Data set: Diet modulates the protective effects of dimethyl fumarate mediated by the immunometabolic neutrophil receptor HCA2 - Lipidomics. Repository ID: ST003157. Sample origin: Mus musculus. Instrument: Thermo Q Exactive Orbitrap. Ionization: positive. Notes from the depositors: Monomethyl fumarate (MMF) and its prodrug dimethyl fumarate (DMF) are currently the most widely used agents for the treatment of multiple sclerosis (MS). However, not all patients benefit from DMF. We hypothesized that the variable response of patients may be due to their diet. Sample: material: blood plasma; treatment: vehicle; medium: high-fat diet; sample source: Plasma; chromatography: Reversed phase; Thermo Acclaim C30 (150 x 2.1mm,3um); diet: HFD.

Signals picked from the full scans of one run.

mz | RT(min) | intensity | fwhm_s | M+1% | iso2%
1049.897 | 20.22 | 2.8e6 | 26 | 63 | -
1704.423 | 20.22 | 2.0e6 | 10 | 127 | -
1131.702 | 20.22 | 1.8e6 | 10 | - | -
768.707 | 20.26 | 3.7e6 | 10 | - | -
1029.787 | 20.26 | 3.0e6 | 10 | - | -
799.678 | 20.26 | 2.9e6 | 10 | - | -
521.455 | 20.26 | 2.6e6 | 10 | - | -
939.793 | 20.26 | 1.7e6 | 10 | - | -
986.703 | 20.26 | 1.0e6 | 15 | - | -
1106.694 | 20.26 | 7.4e5 | 10 | - | -
1751.504 | 20.30 | 9.5e6 | 10 | 122 | -
547.471 | 20.30 | 7.9e6 | 13 | 37 | -
1680.427 | 20.30 | 7.8e6 | 8 | 124 | -
1725.487 | 20.30 | 5.1e6 | 12 | 125 | -
1675.472 | 20.30 | 4.6e6 | 8 | 101 | -
829.727 | 20.30 | 4.4e6 | 10 | - | -
523.471 | 20.30 | 3.8e6 | 12 | - | -
1701.489 | 20.34 | 8.9e6 | 10 | 122 | 89
1854.554 | 20.34 | 4.0e6 | 20 | 77 | 66
1860.511 | 20.34 | 3.4e6 | 29 | - | -
1050.847 | 20.34 | 2.1e6 | 18 | 86 | -
1721.461 | 20.34 | 1.5e6 | 16 | - | -
986.816 | 20.34 | 8.8e5 | 23 | - | -
914.792 | 20.39 | 6.3e6 | 13 | 40 | 23
893.699 | 20.39 | 5.9e6 | 18 | 55 | -
649.518 | 20.39 | 5.6e6 | 13 | 49 | -
919.713 | 20.39 | 4.6e6 | 27 | 69 | 23
1880.563 | 20.39 | 1.5e6 | 18 | 108 | -
1081.685 | 20.39 | 1.5e6 | 11 | 67 | -
989.828 | 20.39 | 1.3e6 | 24 | 94 | -
962.700 | 20.39 | 1.2e6 | 18 | - | -
1830.555 | 20.43 | 8.1e6 | 13 | - | -
913.800 | 20.43 | 5.8e6 | 38 | - | -
945.715 | 20.43 | 4.7e6 | 23 | 50 | -
940.806 | 20.43 | 4.3e6 | 16 | - | -
971.731 | 20.43 | 3.6e6 | 29 | 51 | -
935.861 | 20.43 | 1.7e6 | 11 | - | -
936.799 | 20.48 | 6.5e6 | 24 | 65 | -
815.781 | 20.48 | 2.8e6 | 8 | - | -
969.729 | 20.48 | 1.7e6 | 16 | - | -
915.742 | 20.48 | 1.6e6 | 21 | 73 | -
1861.520 | 20.52 | 3.5e6 | 16 | 170 | -
1886.531 | 20.52 | 1.8e6 | 21 | 132 | -
941.756 | 20.52 | 1.1e6 | 16 | - | -
865.725 | 20.57 | 6.1e6 | 11 | - | -
651.534 | 20.57 | 6.0e6 | 22 | 37 | -
808.738 | 20.57 | 2.8e6 | 14 | 57 | -
958.782 | 20.57 | 2.2e6 | 11 | - | -
1882.584 | 20.57 | 1.5e6 | 14 | - | -
1747.476 | 20.57 | 1.5e6 | 11 | - | -
1031.801 | 20.57 | 1.2e6 | 11 | - | -
654.552 | 20.57 | 8.8e5 | 14 | - | -
1831.566 | 20.62 | 9.0e6 | 11 | 134 | 77
1077.928 | 20.62 | 8.2e6 | 25 | 70 | -
928.813 | 20.62 | 7.7e6 | 11 | - | -
966.823 | 20.62 | 4.7e6 | 11 | 45 | -
1857.579 | 20.62 | 3.5e6 | 14 | 101 | -
965.828 | 20.62 | 3.1e6 | 22 | - | -
997.744 | 20.62 | 3.1e6 | 11 | 54 | -
1052.862 | 20.62 | 1.9e6 | 11 | - | -
1133.719 | 20.62 | 1.3e6 | 8 | - | -
589.519 | 20.62 | 1.2e6 | 14 | - | -
537.487 | 20.62 | 8.2e5 | 11 | - | -
981.782 | 20.66 | 6.1e6 | 22 | 63 | -
679.563 | 20.66 | 7.8e5 | 14 | - | -
912.799 | 20.71 | 9.8e6 | 22 | - | -
1051.913 | 20.71 | 6.9e6 | 22 | 69 | -
870.825 | 20.71 | 5.5e6 | 8 | - | -
1767.532 | 20.71 | 5.3e6 | 11 | 117 | 79
827.710 | 20.71 | 5.3e6 | 14 | - | -
712.602 | 20.71 | 4.0e6 | 11 | 59 | -
830.735 | 20.71 | 3.9e6 | 14 | - | -
954.829 | 20.71 | 3.6e6 | 16 | - | -
934.793 | 20.71 | 3.1e6 | 19 | - | -
1813.521 | 20.75 | 8.6e6 | 22 | - | -
796.737 | 20.75 | 6.8e6 | 13 | 46 | -
1679.506 | 20.75 | 5.7e6 | 8 | 96 | 40
1755.536 | 20.75 | 5.2e6 | 13 | 139 | -
1834.586 | 20.75 | 3.4e6 | 19 | 75 | -
1885.608 | 20.75 | 1.3e6 | 19 | - | -
916.808 | 20.80 | 8.3e6 | 11 | - | -
1740.502 | 20.80 | 5.2e6 | 11 | - | -
629.549 | 20.80 | 5.1e6 | 14 | - | -
895.716 | 20.80 | 4.7e6 | 14 | 76 | -
947.728 | 20.80 | 4.1e6 | 14 | - | -
941.830 | 20.80 | 3.6e6 | 30 | 92 | -
1684.458 | 20.80 | 3.4e6 | 11 | 81 | -
973.741 | 20.80 | 2.8e6 | 16 | - | -
1709.536 | 20.80 | 1.7e6 | 14 | - | -
1083.703 | 20.80 | 1.5e6 | 14 | - | -
938.816 | 20.84 | 6.5e6 | 22 | 72 | -
921.729 | 20.84 | 2.7e6 | 17 | 74 | -
869.701 | 20.84 | 1.1e6 | 14 | - | -
1814.530 | 20.89 | 7.0e6 | 22 | 94 | 72
627.534 | 20.89 | 5.8e6 | 41 | 47 | -
1028.860 | 20.89 | 5.6e6 | 25 | 84 | -
918.864 | 20.89 | 5.0e6 | 11 | - | -
936.874 | 20.89 | 5.0e6 | 11 | 69 | -
1840.544 | 20.89 | 2.9e6 | 25 | 114 | -
1836.599 | 20.89 | 2.5e6 | 11 | - | -
